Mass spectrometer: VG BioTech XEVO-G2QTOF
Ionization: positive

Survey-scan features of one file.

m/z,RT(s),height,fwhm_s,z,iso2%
524.368,649,1.9e2,1,-,-
438.384,650,1.3e2,3,-,-
147.928,650,2.0e2,2,-,-
533.350,650,1.3e2,3,-,-
301.215,650,1.4e2,3,-,-
223.984,650,1.3e2,2,-,-
723.476,651,2.1e2,4,-,-
363.307,651,3.1e2,4,-,-
85.079,651,1.7e2,1,-,-
473.306,652,1.5e2,4,-,-
153.124,652,3.1e2,2,-,-
173.133,652,2.3e2,3,-,-
245.227,652,1.7e2,4,-,-
101.060,652,1.5e2,6,-,-
199.172,652,1.5e2,3,-,-
509.405,652,1.4e2,3,-,-
163.039,652,2.0e2,6,-,-
109.521,652,1.9e2,7,-,-
263.235,653,3.2e2,5,-,-
321.218,653,2.8e2,4,-,-
269.243,653,2.2e2,8,-,-
227.204,653,2.2e2,9,-,-
182.960,653,1.7e2,7,-,-
263.239,653,3.2e2,5,-,-
110.019,653,2.6e2,9,-,-
466.396,653,2.5e2,8,-,-
746.554,655,2.6e2,6,-,-
507.219,655,2.1e2,5,-,-
251.188,655,2.0e2,4,-,-
553.432,655,1.7e2,5,-,-
97.101,655,1.6e2,7,-,-
927.259,655,1.4e2,8,-,-
265.254,655,3.9e2,7,-,-
411.215,655,3.5e2,5,-,-
598.643,655,3.4e2,6,-,-
377.338,655,3.2e2,5,-,-
187.130,655,2.7e2,4,-,-
509.411,655,2.6e2,6,-,-
371.258,655,2.6e2,5,-,-
394.349,655,2.5e2,9,-,-
213.222,655,2.1e2,6,-,-
285.274,655,2.1e2,8,-,-
289.179,655,2.0e2,12,-,-
790.588,655,1.5e2,5,-,-
213.188,655,1.3e2,7,-,-
438.375,656,4.7e2,9,-,-
635.417,656,4.0e2,7,-,-
354.408,656,3.4e2,4,-,-
614.484,656,3.2e2,11,1,-
399.250,656,3.1e2,7,-,-
291.202,656,2.9e2,8,-,-
373.253,656,2.9e2,6,-,-
235.137,656,2.8e2,8,-,-
422.380,656,2.8e2,9,-,-
109.099,656,2.6e2,8,-,-
658.509,656,2.6e2,7,-,-
382.259,656,2.4e2,11,-,-
228.235,656,2.1e2,10,-,-
123.116,656,2.1e2,5,-,-
282.281,656,2.1e2,4,-,-
397.238,656,2.0e2,6,-,-
299.261,656,1.9e2,11,-,-
311.295,656,1.7e2,7,-,-
241.214,656,1.7e2,10,-,-
242.286,656,1.6e2,14,-,-
407.259,656,1.5e2,8,-,-
422.352,656,1.4e2,8,-,-
510.447,656,1.4e2,6,-,-
195.120,656,1.4e2,5,-,-
153.128,657,4.9e2,8,-,-
167.107,657,4.6e2,4,-,-
315.197,657,4.4e2,13,-,-
391.278,657,3.4e2,11,-,-
221.154,657,3.3e2,7,-,-
333.297,657,3.2e2,6,-,-
632.406,657,2.8e2,8,-,-
679.437,657,2.6e2,14,-,-
223.987,657,2.2e2,9,-,-
597.401,657,2.0e2,5,-,-
111.117,657,1.9e2,10,-,-
343.225,657,1.8e2,14,-,-
349.201,657,1.7e2,8,-,-
247.244,657,1.4e2,5,-,-
636.429,657,1.4e2,7,-,-
317.211,658,4.6e2,11,-,-
435.291,658,4.4e2,8,-,-
503.321,658,3.3e2,8,-,-
581.402,658,2.9e2,5,-,-
391.286,658,2.8e2,8,-,-
254.154,658,2.2e2,8,-,-
702.532,658,2.0e2,11,-,-
525.237,658,1.5e2,6,-,-
137.132,658,1.5e2,16,-,-
344.228,658,1.4e2,3,-,-
297.243,659,5.2e2,13,-,-
163.112,659,4.7e2,6,-,-
570.458,659,4.4e2,5,-,-
459.299,659,3.2e2,7,-,-
236.141,659,2.3e2,15,-,-
655.379,659,1.8e2,13,-,-
504.339,659,1.6e2,5,-,-
466.421,659,1.5e2,8,-,-
255.235,659,5.1e2,10,-,-
316.204,659,3.9e2,5,-,-
207.158,659,3.4e2,4,-,-
187.126,659,2.8e2,9,-,-
279.159,659,2.7e2,12,-,-
227.199,659,2.2e2,9,-,-
335.193,659,2.1e2,16,-,-
267.235,659,2.1e2,9,-,-
377.191,659,2.0e2,7,-,-
341.212,659,2.0e2,12,-,-
151.097,659,1.8e2,10,-,-
639.275,659,1.7e2,9,-,-
102.090,659,1.7e2,6,-,-
315.201,660,4.6e2,9,-,-
693.190,660,4.3e2,4,-,-
179.069,660,4.2e2,4,-,-
333.303,660,3.8e2,11,-,-
268.084,660,3.5e2,8,-,-
237.149,660,2.7e2,6,-,-
343.234,660,2.0e2,8,-,-
195.124,660,1.9e2,13,-,-
767.495,660,1.7e2,10,-,-
155.105,660,1.3e2,12,-,-
616.423,661,3.3e2,6,-,-
293.212,661,2.5e2,7,-,-
158.154,661,1.6e2,16,-,-
268.080,663,3.5e2,8,-,-
391.294,663,3.1e2,6,-,-
100.077,663,2.5e2,7,-,-
251.183,663,2.2e2,13,-,-
182.190,663,2.2e2,14,-,-
591.380,663,1.9e2,11,-,-
345.244,663,1.9e2,11,-,-
114.091,663,1.5e2,14,-,-
392.288,663,1.4e2,14,-,-
723.444,663,1.4e2,7,-,-
268.275,664,2.9e2,5,-,-
136.022,664,2.2e2,23,-,-
251.196,664,1.5e2,6,-,-
599.415,665,5.0e2,8,-,-
240.163,665,4.8e2,14,-,-
611.322,665,3.7e2,10,-,-
169.087,665,2.0e2,11,-,-
811.510,665,1.4e2,9,-,-
591.402,666,2.2e2,12,-,-
653.268,667,2.8e2,5,-,-
142.098,668,2.9e2,10,-,-
415.278,668,1.8e2,6,-,-
171.155,669,2.5e2,10,-,-
195.121,669,1.5e2,8,-,-
625.276,671,3.7e2,8,-,-
289.140,671,3.3e2,7,-,-
638.260,671,1.7e2,8,-,-
825.546,671,1.5e2,10,-,-
202.179,671,3.2e2,11,-,-
609.266,671,2.5e2,6,-,-
170.095,671,2.2e2,20,-,-
633.240,671,1.8e2,4,-,-
628.500,671,1.6e2,8,-,-
326.382,671,1.4e2,7,-,-
102.073,671,1.3e2,5,-,-
309.226,672,2.3e2,11,-,-
637.259,673,5.4e2,6,-,-
251.187,673,3.5e2,13,-,-
153.141,673,3.3e2,9,-,-
561.376,673,2.6e2,4,-,-
335.198,673,2.5e2,8,-,-
584.481,673,2.3e2,11,-,-
240.160,674,4.8e2,13,-,-
181.121,674,2.9e2,3,-,-
517.349,674,1.9e2,5,-,-
365.159,674,1.5e2,19,-,-
236.143,675,3.4e2,16,-,-
242.283,675,2.7e2,21,-,-
270.283,675,3.3e2,6,-,-
473.323,675,3.3e2,5,-,-
621.284,675,2.6e2,8,-,-
142.099,675,2.5e2,10,-,-
605.410,675,1.7e2,3,-,-
480.280,675,1.6e2,3,-,-
621.262,676,5.0e2,5,-,-
112.087,676,3.1e2,14,-,-
182.984,676,1.6e2,6,-,-
154.141,676,1.6e2,4,-,-
105.955,676,1.3e2,5,-,-
525.222,676,4.5e2,10,-,-
236.137,676,2.3e2,7,-,-
142.096,676,2.2e2,13,-,-
182.188,676,2.0e2,8,-,-
693.447,676,1.9e2,9,-,-
184.131,676,1.3e2,6,-,-
207.159,678,4.4e2,23,-,-
381.169,678,3.4e2,6,-,-
187.128,678,2.5e2,5,-,-
170.098,678,2.5e2,8,-,-
226.181,678,1.6e2,15,-,-
354.412,679,3.7e2,13,-,-
737.483,679,1.6e2,7,-,-
